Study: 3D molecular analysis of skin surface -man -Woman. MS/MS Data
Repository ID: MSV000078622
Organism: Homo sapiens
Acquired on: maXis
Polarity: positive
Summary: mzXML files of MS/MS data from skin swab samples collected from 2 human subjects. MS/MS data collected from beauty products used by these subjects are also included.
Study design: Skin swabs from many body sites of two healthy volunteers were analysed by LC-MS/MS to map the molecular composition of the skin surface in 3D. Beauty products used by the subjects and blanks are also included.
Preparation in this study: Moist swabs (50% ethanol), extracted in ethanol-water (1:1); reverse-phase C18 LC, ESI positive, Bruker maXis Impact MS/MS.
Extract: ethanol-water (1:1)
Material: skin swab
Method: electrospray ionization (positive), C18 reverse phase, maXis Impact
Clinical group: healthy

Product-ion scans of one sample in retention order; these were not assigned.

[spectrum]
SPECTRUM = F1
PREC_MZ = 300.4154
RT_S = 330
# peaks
- 93.8909: 12
- 97.0992: 29
- 135.1115: 35
- 145.1203: 41
- 145.1371: 17
- 183.9536: 41
- 221.1135: 14
- 224.2074: 20
- 224.2282: 27
- 226.0824: 16
- 238.0643: 30
- 245.2155: 24
- 246.2261: 30
- 252.2652: 37
- 253.2763: 32
- 257.2475: 30
- 264.2322: 29
- 264.2646: 14
- 265.2683: 61
- 272.8831: 27
- 282.2727: 100
- 282.6929: 18
- 283.0778: 24
- 283.2821: 59
- 298.2580: 52
- 298.2820: 37

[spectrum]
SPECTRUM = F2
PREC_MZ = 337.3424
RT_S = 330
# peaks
- 86.9741: 39
- 100.9083: 46
- 153.0966: 56
- 163.1364: 22
- 201.8718: 33
- 221.1519: 25
- 237.1012: 22
- 238.0924: 30
- 244.9912: 40
- 255.1068: 42
- 259.1335: 45
- 271.9209: 27
- 277.1267: 35
- 285.0330: 47
- 293.1153: 28
- 295.1526: 32
- 299.1693: 44
- 302.3130: 31
- 305.2088: 41
- 306.1830: 43
- 308.2128: 30
- 315.1261: 38
- 317.0896: 25
- 317.2243: 58
- 331.3634: 34
- 334.0202: 10
- 335.1642: 42
- 335.2159: 100

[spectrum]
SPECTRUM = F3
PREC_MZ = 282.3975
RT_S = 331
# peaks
- 97.0993: 19
- 100.9704: 49
- 108.9168: 41
- 111.0788: 44
- 124.1157: 42
- 135.1163: 39
- 163.1442: 38
- 165.0943: 36
- 173.0577: 42
- 177.1177: 33
- 179.0961: 20
- 188.9888: 52
- 199.1642: 39
- 206.0866: 23
- 222.0764: 32
- 229.1779: 34
- 233.7796: 37
- 236.1220: 32
- 237.2118: 36
- 238.1444: 47
- 240.8934: 57
- 246.2264: 44
- 252.2713: 100
- 252.2959: 17
- 253.2671: 39
- 264.2685: 70
- 265.2621: 8
- 273.3373: 35
- 280.1663: 28

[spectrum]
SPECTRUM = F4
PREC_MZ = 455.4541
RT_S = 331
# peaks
- 110.0724: 53
- 119.0498: 61
- 153.0919: 65
- 155.0827: 52
- 157.9780: 100
- 195.1354: 55
- 229.1448: 68
- 233.0834: 45
- 236.0945: 68
- 237.0157: 45
- 245.0725: 83
- 281.2098: 68
- 294.2068: 80
- 309.1711: 76
- 312.7467: 58
- 314.0042: 67
- 323.1996: 64
- 329.1724: 71
- 334.8175: 68
- 350.2975: 89
- 353.2665: 79
- 359.2646: 67
- 369.8836: 68
- 373.9475: 82
- 389.3052: 52
- 391.0425: 73
- 391.9796: 62
- 395.1130: 59
- 409.2237: 74
- 413.2994: 59
- 423.2822: 52
- 437.2452: 67
- 437.3451: 61
- 445.2920: 71
- 452.2384: 53
- 453.2446: 73

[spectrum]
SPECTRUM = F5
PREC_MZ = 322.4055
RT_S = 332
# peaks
- 111.0390: 53
- 166.1288: 86
- 171.1000: 80
- 175.1134: 69
- 188.1284: 71
- 193.0535: 98
- 225.0755: 90
- 231.1916: 59
- 241.8652: 29
- 263.1242: 63
- 265.1779: 86
- 265.2491: 83
- 275.1299: 81
- 277.1819: 100
- 297.2043: 64
- 320.1126: 47
- 320.1964: 92

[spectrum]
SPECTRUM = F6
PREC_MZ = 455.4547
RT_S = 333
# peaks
- 94.0723: 87
- 125.0951: 43
- 138.0206: 65
- 142.0446: 68
- 148.0596: 50
- 149.0078: 85
- 183.1100: 88
- 226.1154: 87
- 239.1771: 48
- 262.1985: 45
- 275.1957: 53
- 277.1235: 73
- 293.2176: 62
- 295.1357: 78
- 299.2005: 75
- 317.1004: 50
- 323.1564: 100
- 334.1586: 62
- 355.1950: 58
- 362.7274: 83
- 363.2165: 63
- 375.7425: 68
- 378.1648: 83
- 384.7093: 48
- 391.2941: 47
- 405.2520: 50
- 407.1972: 67
- 413.1454: 70
- 423.2205: 52
- 437.3364: 63
- 439.3114: 70
- 453.1659: 65
- 453.2422: 93
- 453.2703: 48

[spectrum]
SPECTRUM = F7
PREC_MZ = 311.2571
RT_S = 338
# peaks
- 109.0996: 38
- 113.0970: 43
- 116.1240: 31
- 141.0882: 29
- 142.9370: 92
- 142.9568: 46
- 150.0664: 38
- 156.0208: 30
- 194.1249: 43
- 197.1167: 42
- 225.0845: 34
- 240.1073: 59
- 253.1816: 24
- 260.1310: 57
- 265.2589: 39
- 269.2960: 48
- 273.1827: 45
- 275.1992: 36
- 276.8588: 28
- 277.8695: 56
- 289.0993: 40
- 290.0067: 10
- 293.2050: 53
- 295.2077: 29
- 296.2993: 30
- 309.2041: 100

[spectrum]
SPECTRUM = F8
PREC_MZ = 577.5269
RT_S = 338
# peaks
- 121.0359: 20
- 142.9426: 16
- 146.9697: 22
- 171.0766: 17
- 181.0962: 19
- 210.0821: 18
- 226.8553: 20
- 246.1484: 16
- 261.1493: 21
- 266.1086: 28
- 276.1837: 19
- 311.1247: 100
- 311.1623: 17
- 312.1231: 56
- 313.1150: 23
- 318.1361: 23
- 319.1876: 25
- 319.2231: 19
- 363.2205: 19
- 365.2636: 21
- 369.2295: 19
- 369.2639: 19
- 369.9635: 19
- 380.2304: 18
- 387.2271: 18
- 415.2434: 23
- 441.2446: 25
- 445.2580: 18
- 486.7600: 16
- 511.3358: 18
- 517.3605: 23
- 524.6138: 18
- 544.3345: 18
- 557.3455: 17
- 561.3268: 21
- 575.3492: 31

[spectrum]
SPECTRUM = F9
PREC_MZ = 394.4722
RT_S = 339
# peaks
- 90.9168: 39
- 104.0081: 53
- 110.0734: 100
- 155.0109: 37
- 155.1149: 52
- 156.0755: 41
- 162.1013: 43
- 197.1978: 51
- 207.0647: 43
- 226.9482: 43
- 233.1138: 47
- 235.1354: 36
- 238.1229: 61
- 267.0345: 56
- 287.1908: 35
- 306.8174: 33
- 311.1230: 43
- 325.1234: 38
- 336.0384: 65
- 339.2230: 33
- 339.6556: 52
- 340.0665: 46
- 348.3061: 53
- 353.0720: 39
- 372.2448: 50
- 375.2163: 45
- 377.2408: 35
- 377.3297: 24
- 379.2338: 34
- 381.2668: 52
- 386.7143: 37

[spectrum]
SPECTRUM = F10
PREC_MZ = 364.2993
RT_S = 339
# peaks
- 139.0840: 78
- 149.0249: 78
- 153.0353: 89
- 161.0869: 64
- 186.0025: 36
- 193.0784: 51
- 199.1670: 56
- 203.1747: 71
- 233.1836: 36
- 275.0507: 76
- 277.2231: 51
- 283.2623: 45
- 305.0319: 56
- 305.1122: 69
- 305.2440: 25
- 306.1068: 60
- 320.1802: 95
- 323.1208: 87
- 329.2085: 87
- 332.2373: 73
- 335.1744: 65
- 346.1337: 67
- 346.2110: 78
- 348.2912: 100
- 351.7832: 64
- 356.1897: 67
- 362.4170: 58

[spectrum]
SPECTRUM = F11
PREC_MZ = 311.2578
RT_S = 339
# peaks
- 122.1308: 31
- 136.1243: 45
- 142.9354: 100
- 152.0718: 46
- 179.1094: 27
- 227.0681: 36
- 232.1304: 33
- 235.2941: 21
- 256.2621: 35
- 273.9297: 18
- 277.1734: 43
- 278.1316: 22
- 284.1874: 10
- 292.2203: 29
- 293.2042: 73
- 294.2204: 44
- 296.2890: 53
- 298.8669: 28
- 307.8011: 11
- 309.1991: 17

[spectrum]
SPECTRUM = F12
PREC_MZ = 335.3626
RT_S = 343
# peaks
- 83.0354: 56
- 137.0192: 41
- 139.0743: 89
- 145.0985: 45
- 147.1117: 51
- 173.0729: 35
- 221.7794: 34
- 246.0853: 79
- 246.9569: 22
- 249.9869: 48
- 275.0400: 38
- 277.0236: 45
- 279.1506: 52
- 300.0403: 48
- 301.2340: 54
- 315.1892: 45
- 315.2351: 42
- 319.0694: 46
- 319.2294: 34
- 319.2614: 41
- 323.7999: 56
- 331.7723: 49
- 333.0966: 20
- 333.1692: 42
- 333.2059: 98
- 333.3164: 100

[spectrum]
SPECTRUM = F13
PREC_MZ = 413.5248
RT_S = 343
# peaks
- 119.0799: 43
- 133.0652: 61
- 158.0936: 46
- 163.0700: 36
- 175.1182: 63
- 176.1202: 33
- 183.0881: 41
- 195.1349: 63
- 199.0991: 63
- 199.1693: 100
- 203.1486: 68
- 205.1957: 46
- 211.0633: 66
- 229.1050: 40
- 234.9151: 52
- 258.1091: 69
- 260.9943: 31
- 263.7177: 41
- 297.1588: 45
- 308.2437: 39
- 331.1746: 44
- 334.1470: 34
- 335.1990: 37
- 342.7827: 47
- 343.1364: 37
- 351.2190: 34
- 354.3172: 36
- 359.2183: 51
- 369.6989: 47
- 377.2166: 31
- 391.1083: 60
- 391.3090: 55
- 396.3320: 31
- 401.1039: 54
- 411.2326: 83
- 411.3430: 34

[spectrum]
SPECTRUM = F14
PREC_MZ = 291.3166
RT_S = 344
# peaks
- 95.0453: 76
- 133.0056: 67
- 160.1309: 80
- 165.1220: 82
- 167.0350: 93
- 167.0916: 16
- 193.1249: 69
- 201.0779: 65
- 205.1216: 95
- 223.1179: 100
- 224.1296: 85
- 227.8838: 58
- 233.1192: 100
- 251.0641: 60
- 251.1240: 56
- 255.1287: 64
- 273.1852: 65
- 273.2148: 80
- 274.2156: 84
- 276.2029: 47
- 289.0883: 71
- 289.1188: 62
- 289.1550: 73

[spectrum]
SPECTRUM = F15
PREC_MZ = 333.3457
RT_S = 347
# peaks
- 95.0858: 54
- 129.0987: 73
- 141.0591: 45
- 220.2051: 43
- 241.2732: 44
- 271.2017: 55
- 278.2198: 39
- 291.1891: 100
- 315.1894: 94
- 316.1253: 51
- 316.2032: 52
- 331.1484: 61
- 331.1955: 46

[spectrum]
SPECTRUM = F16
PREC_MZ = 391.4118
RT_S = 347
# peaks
- 115.1263: 49
- 123.1173: 54
- 129.0693: 40
- 130.9980: 60
- 137.0562: 100
- 164.8200: 74
- 167.0371: 57
- 169.1215: 92
- 184.1230: 46
- 198.2264: 55
- 211.0223: 40
- 222.1138: 89
- 242.1270: 51
- 245.1086: 66
- 251.2368: 65
- 259.1645: 75
- 263.1616: 58
- 263.2391: 55
- 264.1374: 97
- 269.2468: 95
- 271.2497: 75
- 287.3377: 45
- 326.3068: 78
- 328.2111: 48
- 331.1593: 40
- 340.1418: 63
- 340.6888: 62
- 357.2026: 66
- 360.7351: 69
- 362.2636: 65
- 370.2607: 57
- 372.2889: 97
- 374.2342: 72
- 382.1709: 63
- 389.2322: 48
- 389.3542: 55

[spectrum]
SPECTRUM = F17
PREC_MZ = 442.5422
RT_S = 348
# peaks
- 124.9319: 65
- 125.0276: 37
- 155.0816: 76
- 174.0447: 49
- 187.1046: 59
- 192.9083: 41
- 198.8849: 57
- 206.0080: 59
- 255.0735: 57
- 293.2055: 53
- 295.2432: 34
- 299.1951: 53
- 301.1464: 100
- 302.1970: 56
- 315.1878: 51
- 327.1838: 38
- 335.9338: 46
- 340.2255: 49
- 347.2793: 34
- 351.0571: 26
- 355.1364: 32
- 367.1879: 62
- 373.2525: 54
- 383.1043: 51
- 384.1878: 60
- 385.2221: 63
- 395.0161: 63
- 395.0794: 53
- 398.3412: 43
- 401.1779: 38
- 404.3046: 50
- 405.2975: 62
- 420.0389: 62
- 425.2957: 31
- 430.1518: 34
- 440.3641: 59

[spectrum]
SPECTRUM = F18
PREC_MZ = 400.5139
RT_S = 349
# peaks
- 108.9742: 56
- 129.9998: 61
- 133.9867: 66
- 150.0970: 69
- 165.0496: 73
- 184.1280: 100
- 211.2271: 77
- 215.0881: 65
- 237.2224: 60
- 250.2470: 58
- 253.1703: 60
- 276.1322: 81
- 281.2416: 89
- 281.3012: 56
- 282.2364: 58
- 282.2625: 94
- 293.2430: 66
- 303.2773: 58
- 311.0646: 76
- 333.1786: 68
- 338.9311: 73
- 339.1876: 56
- 357.1605: 66
- 359.1752: 61
- 364.2729: 85
- 367.2374: 85
- 376.6625: 90
- 381.2216: 65
- 383.2329: 73
- 385.2846: 63
- 390.1823: 95
- 390.2334: 61
- 396.1757: 58
- 397.1823: 65
- 398.2060: 65
- 398.3314: 76

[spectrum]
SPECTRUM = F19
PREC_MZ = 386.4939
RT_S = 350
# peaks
- 95.0817: 88
- 115.1004: 60
- 129.0712: 93
- 185.9305: 82
- 193.1211: 65
- 219.0633: 63
- 241.1088: 63
- 241.1366: 68
- 245.0301: 70
- 253.0783: 92
- 255.0861: 55
- 269.1339: 68
- 269.2503: 70
- 273.1805: 60
- 278.2224: 72
- 285.1621: 68
- 287.1886: 67
- 289.1681: 88
- 290.0688: 53
- 295.0344: 80
- 295.0754: 63
- 296.3004: 65
- 324.1385: 85
- 327.2556: 58
- 327.2988: 93
- 349.2435: 87
- 350.1328: 72
- 351.2470: 70
- 366.2007: 77
- 367.1876: 68
- 368.2599: 57
- 368.3362: 70
- 369.2554: 63
- 377.2108: 57
- 384.1815: 70
- 384.7026: 100

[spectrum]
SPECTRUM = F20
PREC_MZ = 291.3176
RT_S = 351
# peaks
- 98.0953: 39
- 112.9672: 28
- 128.9629: 23
- 132.9729: 27
- 135.0299: 36
- 135.1131: 46
- 141.1700: 8
- 160.1319: 100
- 161.9685: 17
- 165.1290: 40
- 175.1491: 31
- 176.1460: 26
- 177.1324: 40
- 201.0629: 32
- 223.0486: 40
- 233.1821: 37
- 248.2397: 37
- 248.2679: 37
- 257.1468: 33
- 257.2042: 27
- 275.1941: 37
- 289.1380: 45

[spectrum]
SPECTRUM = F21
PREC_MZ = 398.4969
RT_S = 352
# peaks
- 93.0690: 5
- 102.9085: 4
- 139.1067: 5
- 159.0720: 5
- 165.1573: 6
- 177.0055: 4
- 188.0042: 6
- 226.8420: 5
- 239.1267: 6
- 242.1332: 5
- 260.0365: 4
- 281.2516: 5
- 282.2770: 4
- 283.9511: 5
- 287.2095: 5
- 296.2920: 100
- 296.3593: 6
- 297.2964: 19
- 298.3083: 5
- 307.2167: 5
- 312.1962: 6
- 322.0648: 4
- 339.2468: 4
- 348.0554: 6
- 351.6992: 6
- 353.1449: 4
- 359.1306: 4
- 359.1645: 5
- 359.2143: 5
- 361.2038: 5
- 366.8950: 5
- 370.3907: 7
- 379.3170: 4
- 395.3847: 7
- 396.2786: 11
- 396.3269: 5

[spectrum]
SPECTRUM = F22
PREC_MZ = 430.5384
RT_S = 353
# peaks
- 151.0739: 51
- 154.9729: 61
- 155.0744: 100
- 158.9967: 67
- 172.1105: 47
- 223.0935: 56
- 225.1489: 51
- 238.1830: 63
- 245.1333: 56
- 250.1530: 57
- 252.1649: 59
- 254.7467: 54
- 259.3086: 50
- 271.0902: 47
- 285.1494: 64
- 289.1349: 49
- 291.1516: 70
- 294.1891: 59
- 297.1992: 60
- 309.1799: 60
- 318.1699: 61
- 327.1736: 49
- 337.0294: 57
- 337.2011: 71
- 354.1740: 49
- 354.8596: 47
- 357.4244: 54
- 367.2533: 53
- 377.3199: 64
- 386.2389: 76
- 393.3456: 51
- 395.1038: 71
- 395.3807: 54
- 411.3496: 71
- 412.3672: 73
- 416.2433: 51

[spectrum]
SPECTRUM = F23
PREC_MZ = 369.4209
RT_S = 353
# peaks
- 109.0969: 27
- 121.0615: 28
- 128.8704: 27
- 131.0025: 42
- 153.0886: 44
- 172.0974: 47
- 181.1220: 28
- 193.1022: 26
- 207.7743: 34
- 224.0485: 42
- 230.1205: 53
- 247.0814: 58
- 250.8837: 28
- 263.2261: 34
- 268.2599: 40
- 279.2363: 31
- 282.2770: 33
- 283.2775: 37
- 294.1949: 44
- 296.1402: 40
- 306.2026: 23
- 307.3039: 35
- 309.2114: 26
- 312.1892: 36
- 337.6983: 35
- 347.1668: 44
- 347.6694: 38
- 351.2478: 32
- 352.2517: 37
- 353.2833: 52
- 367.2076: 41
- 367.2455: 100

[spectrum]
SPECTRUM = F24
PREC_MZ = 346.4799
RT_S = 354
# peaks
- 109.1022: 29
- 133.0762: 24
- 136.1281: 28
- 152.9924: 21
- 159.1144: 22
- 161.1263: 19
- 179.1401: 22
- 183.1735: 27
- 201.1476: 19
- 210.1441: 32
- 212.0957: 31
- 221.9889: 19
- 253.2211: 21
- 263.1580: 21
- 267.1921: 20
- 270.2125: 22
- 273.2302: 33
- 275.1049: 32
- 276.2712: 18
- 280.2943: 21
- 281.1945: 22
- 281.2812: 19
- 287.2260: 22
- 289.1751: 19
- 293.0421: 24
- 299.3260: 32
- 310.1179: 21
- 310.3082: 77
- 311.3137: 21
- 323.3870: 25
- 323.9991: 32
- 324.6872: 30
- 326.2488: 21
- 328.3239: 100
- 329.2850: 16
- 329.3182: 28

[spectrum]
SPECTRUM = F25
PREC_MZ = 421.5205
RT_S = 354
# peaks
- 110.0675: 45
- 123.0111: 51
- 133.0968: 44
- 193.1019: 53
- 216.9013: 43
- 239.1357: 39
- 257.1084: 51
- 292.6947: 66
- 296.2562: 34
- 297.2331: 40
- 297.3051: 40
- 319.2814: 43
- 320.2888: 38
- 321.2400: 28
- 330.2143: 30
- 332.2278: 37
- 341.2100: 46
- 344.2159: 54
- 352.2924: 37
- 363.3242: 30
- 364.3414: 39
- 375.0115: 37
- 385.8865: 46
- 392.1818: 51
- 403.2492: 29
- 407.8293: 62
- 419.2416: 100

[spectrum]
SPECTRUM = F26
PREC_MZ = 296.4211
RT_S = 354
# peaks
- 134.9975: 70
- 135.1131: 61
- 151.0493: 100
- 157.8019: 81
- 157.9069: 61
- 162.1382: 58
- 167.1011: 84
- 175.1096: 88
- 183.8231: 70
- 207.0375: 60
- 207.1377: 98
- 217.1094: 72
- 225.9794: 35
- 231.1749: 63
- 245.1487: 84
- 256.1234: 75
- 257.2744: 97
- 262.1872: 46
- 278.2160: 51
- 290.1640: 16
- 294.2478: 70

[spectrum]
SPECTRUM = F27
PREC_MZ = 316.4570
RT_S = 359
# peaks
- 97.1005: 16
- 106.0711: 21
- 117.0530: 19
- 130.9680: 16
- 134.8563: 18
- 171.0726: 13
- 184.1576: 17
- 232.9327: 15
- 241.0810: 18
- 242.0648: 17
- 245.0830: 14
- 252.2307: 11
- 254.2922: 17
- 261.2180: 16
- 264.2175: 22
- 268.3021: 14
- 269.2971: 16
- 279.1106: 23
- 280.3027: 21
- 281.3010: 20
- 294.1942: 15
- 294.6859: 18
- 296.2216: 15
- 296.2902: 18
- 298.2388: 15
- 298.2663: 12
- 298.3060: 100
- 299.3116: 30
- 299.3636: 15
- 301.1013: 15
- 314.2239: 18
- 314.2733: 11

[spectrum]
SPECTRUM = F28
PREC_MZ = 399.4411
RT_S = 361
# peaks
- 98.9881: 39
- 111.0466: 30
- 133.0716: 21
- 142.9987: 21
- 195.1369: 20
- 213.1810: 20
- 216.0406: 21
- 222.9773: 20
- 227.2046: 30
- 229.0288: 23
- 240.1275: 21
- 248.1018: 20
- 264.0238: 20
- 277.1451: 29
- 281.2546: 17
- 282.2767: 24
- 295.8146: 26
- 296.2899: 100
- 297.2909: 23
- 311.1034: 16
- 311.2165: 26
- 312.1783: 18
- 315.1739: 27
- 319.1179: 24
- 327.1660: 27
- 355.1779: 24
- 356.1536: 19
- 357.1410: 24
- 357.1757: 28
- 357.8417: 26
- 358.1391: 14
- 359.1396: 21
- 363.6695: 36
- 383.2919: 27
- 397.2579: 19
- 397.3174: 15

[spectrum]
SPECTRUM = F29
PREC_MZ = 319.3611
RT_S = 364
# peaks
- 111.9753: 53
- 138.9305: 40
- 188.1239: 28
- 204.1784: 37
- 216.1398: 41
- 219.2637: 40
- 221.8524: 46
- 245.9249: 66
- 261.1409: 19
- 263.0996: 40
- 277.1746: 18
- 292.1875: 77
- 293.1985: 58
- 299.1964: 66
- 299.3260: 58
- 300.2077: 42
- 301.2127: 93
- 302.2211: 61
- 317.1124: 37
- 317.1517: 49
- 317.2124: 100
- 317.2825: 52

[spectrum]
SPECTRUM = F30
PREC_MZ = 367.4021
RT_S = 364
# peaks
- 129.0690: 61
- 160.1174: 52
- 167.0676: 39
- 181.0841: 41
- 183.0710: 53
- 190.1270: 33
- 192.0442: 57
- 225.0828: 51
- 227.0904: 14
- 238.2562: 52
- 242.1574: 67
- 268.2794: 40
- 276.0494: 28
- 277.2111: 50
- 285.1454: 37
- 315.7744: 21
- 316.6555: 71
- 325.1339: 47
- 327.1724: 58
- 336.2292: 57
- 338.1548: 20
- 345.1096: 22
- 349.1325: 46
- 349.3403: 49
- 351.2396: 49
- 353.2675: 39
- 365.1320: 100
- 365.2358: 61

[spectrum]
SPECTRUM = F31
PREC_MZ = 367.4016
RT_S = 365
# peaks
- 123.0774: 31
- 143.8614: 4
- 155.8682: 37
- 179.0363: 24
- 197.0512: 34
- 200.1920: 31
- 207.0776: 36
- 213.1287: 35
- 240.8589: 27
- 241.1515: 28
- 243.0995: 26
- 244.2585: 33
- 251.1482: 24
- 266.0842: 25
- 285.1491: 27
- 303.1562: 39
- 305.2037: 43
- 309.1096: 46
- 325.1249: 39
- 327.2030: 57
- 335.2196: 28
- 343.1573: 46
- 347.2128: 21
- 348.2481: 33
- 349.1505: 33
- 352.2439: 30
- 353.2156: 38
- 365.1365: 72
- 365.2281: 100
- 365.2841: 32

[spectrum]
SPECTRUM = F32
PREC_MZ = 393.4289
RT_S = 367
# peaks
- 139.0036: 71
- 156.0871: 75
- 217.8170: 42
- 219.0963: 71
- 223.1301: 68
- 233.1581: 47
- 253.2088: 56
- 273.1879: 58
- 279.1799: 61
- 282.2003: 71
- 293.1925: 54
- 301.6756: 17
- 309.0960: 51
- 309.2640: 54
- 310.1780: 51
- 310.9460: 42
- 335.7595: 8
- 341.1996: 63
- 343.2278: 100
- 358.1848: 88
- 370.7011: 86
- 371.1304: 37
- 372.2007: 92
- 372.7652: 80
- 383.1870: 66
- 388.3850: 39
- 391.2277: 63

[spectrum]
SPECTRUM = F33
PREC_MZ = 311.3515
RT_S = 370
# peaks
- 103.0398: 45
- 126.0601: 12
- 144.1052: 49
- 155.1389: 51
- 161.0937: 50
- 163.1484: 42
- 171.0184: 57
- 178.1511: 26
- 179.0978: 53
- 181.1568: 35
- 193.1244: 100
- 194.1267: 35
- 205.1924: 39
- 215.9239: 21
- 223.0490: 50
- 235.9374: 40
- 243.1933: 46
- 249.1815: 17
- 259.2061: 50
- 263.2003: 65
- 265.1441: 52
- 275.2308: 37
- 287.1556: 38
- 292.1950: 71
- 294.1746: 35
- 295.1515: 42
- 305.8929: 33
- 308.2185: 36

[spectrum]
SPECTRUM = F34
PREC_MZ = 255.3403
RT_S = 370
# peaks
- 95.0800: 42
- 107.0824: 29
- 119.0058: 54
- 127.0518: 39
- 138.9379: 37
- 138.9777: 21
- 139.9859: 35
- 149.1310: 44
- 150.1363: 40
- 153.1280: 38
- 154.1368: 41
- 167.1426: 49
- 177.1644: 44
- 194.0806: 14
- 195.1094: 53
- 199.1660: 39
- 209.1850: 28
- 219.2154: 58
- 220.2169: 53
- 221.2145: 9
- 233.2280: 56
- 234.9268: 26
- 237.2127: 100
- 238.2169: 37

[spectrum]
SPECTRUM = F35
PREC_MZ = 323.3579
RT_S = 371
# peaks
- 98.9843: 44
- 109.0616: 50
- 117.0516: 44
- 125.1280: 38
- 159.8711: 41
- 192.0088: 30
- 195.0677: 43
- 205.1268: 62
- 216.1228: 45
- 217.1156: 65
- 225.0445: 65
- 229.9546: 67
- 233.0761: 41
- 241.1218: 22
- 266.0488: 44
- 267.2771: 54
- 275.2043: 44
- 279.2430: 48
- 280.0782: 62
- 280.2415: 49
- 280.9714: 54
- 291.1143: 71
- 291.1517: 50
- 291.1924: 24
- 303.2570: 49
- 304.8010: 30
- 305.1972: 61
- 307.2237: 70
- 308.2535: 52
- 321.2114: 71
- 321.2206: 44
- 321.2346: 100
- 321.7114: 73

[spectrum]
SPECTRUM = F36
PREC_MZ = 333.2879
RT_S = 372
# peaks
- 131.0869: 77
- 136.1121: 58
- 189.0071: 48
- 191.1799: 67
- 203.8664: 39
- 210.1158: 73
- 218.8609: 50
- 230.1026: 64
- 240.2668: 62
- 253.2248: 64
- 261.1289: 70
- 271.2445: 79
- 272.1629: 24
- 272.2351: 61
- 284.2231: 59
- 290.1545: 76
- 293.2029: 100
- 294.2322: 68
- 295.2132: 52
- 311.3007: 24
- 312.3407: 61
- 314.7896: 29
- 317.3615: 15
- 317.9538: 30
- 318.2625: 18
- 319.1933: 44
- 331.1921: 70
- 331.2247: 56

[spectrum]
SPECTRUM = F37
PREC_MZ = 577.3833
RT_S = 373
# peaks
- 149.0224: 54
- 155.0696: 46
- 193.0497: 79
- 217.1158: 55
- 225.0506: 46
- 255.2204: 60
- 261.1578: 46
- 271.2281: 57
- 277.1424: 50
- 279.1389: 70
- 287.1424: 46
- 287.1929: 55
- 291.1929: 47
- 293.2046: 60
- 294.2609: 49
- 306.2133: 48
- 311.2199: 46
- 314.0592: 50
- 317.2020: 45
- 333.1893: 51
- 359.0659: 61
- 362.2373: 46
- 416.1955: 47
- 427.2936: 63
- 429.2867: 54
- 436.6859: 55
- 463.7339: 64
- 498.9718: 50
- 515.3461: 47
- 523.8006: 50
- 540.1850: 58
- 559.7509: 59
- 561.3998: 48
- 575.3123: 100
- 575.3552: 72
- 575.4183: 61

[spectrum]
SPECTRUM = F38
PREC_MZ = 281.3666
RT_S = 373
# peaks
- 95.0845: 58
- 97.1028: 57
- 99.0774: 49
- 105.0696: 53
- 107.0800: 70
- 109.0991: 39
- 113.0923: 35
- 123.1130: 43
- 125.1303: 48
- 132.9939: 53
- 137.1321: 58
- 154.1295: 35
- 160.1154: 52
- 163.1053: 46
- 163.1384: 43
- 175.1475: 75
- 179.1779: 63
- 182.1171: 47
- 189.1603: 57
- 191.1827: 54
- 193.1964: 58
- 197.1522: 54
- 201.1763: 28
- 211.1786: 38
- 221.2193: 57
- 229.1889: 44
- 230.1902: 32
- 245.2178: 100
- 246.2316: 43
- 257.1409: 37
- 262.2330: 74
- 279.2266: 64

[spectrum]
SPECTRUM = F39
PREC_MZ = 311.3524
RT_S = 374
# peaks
- 112.9884: 44
- 135.0415: 71
- 137.1283: 62
- 161.0944: 56
- 161.1365: 67
- 165.1265: 61
- 175.1124: 77
- 177.9863: 55
- 178.1297: 55
- 182.0738: 83
- 203.1734: 73
- 212.9139: 74
- 218.9400: 65
- 225.1966: 50
- 233.2217: 59
- 245.1427: 73
- 248.9772: 38
- 249.2221: 71
- 253.1421: 98
- 254.1562: 100
- 263.0871: 52
- 271.0828: 67
- 271.2604: 58
- 291.1906: 56
- 293.1820: 64
- 297.2711: 53
- 309.2031: 62
- 309.2497: 39

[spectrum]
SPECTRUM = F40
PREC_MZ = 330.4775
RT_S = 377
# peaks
- 75.0763: 10
- 105.0308: 6
- 110.1031: 9
- 111.1139: 9
- 117.0516: 17
- 121.0266: 9
- 123.1129: 10
- 162.9680: 7
- 205.0727: 9
- 208.7679: 10
- 214.2489: 7
- 216.9984: 10
- 219.1877: 9
- 221.0150: 14
- 244.2434: 6
- 250.2412: 9
- 258.7643: 8
- 269.3048: 9
- 282.3080: 18
- 283.3212: 8
- 287.2042: 12
- 293.2061: 8
- 294.3111: 7
- 295.3042: 10
- 306.7984: 13
- 310.3042: 8
- 311.3197: 7
- 312.1401: 6
- 312.3261: 100
- 313.0548: 8
- 313.3264: 14
- 315.0154: 9
- 319.1860: 11
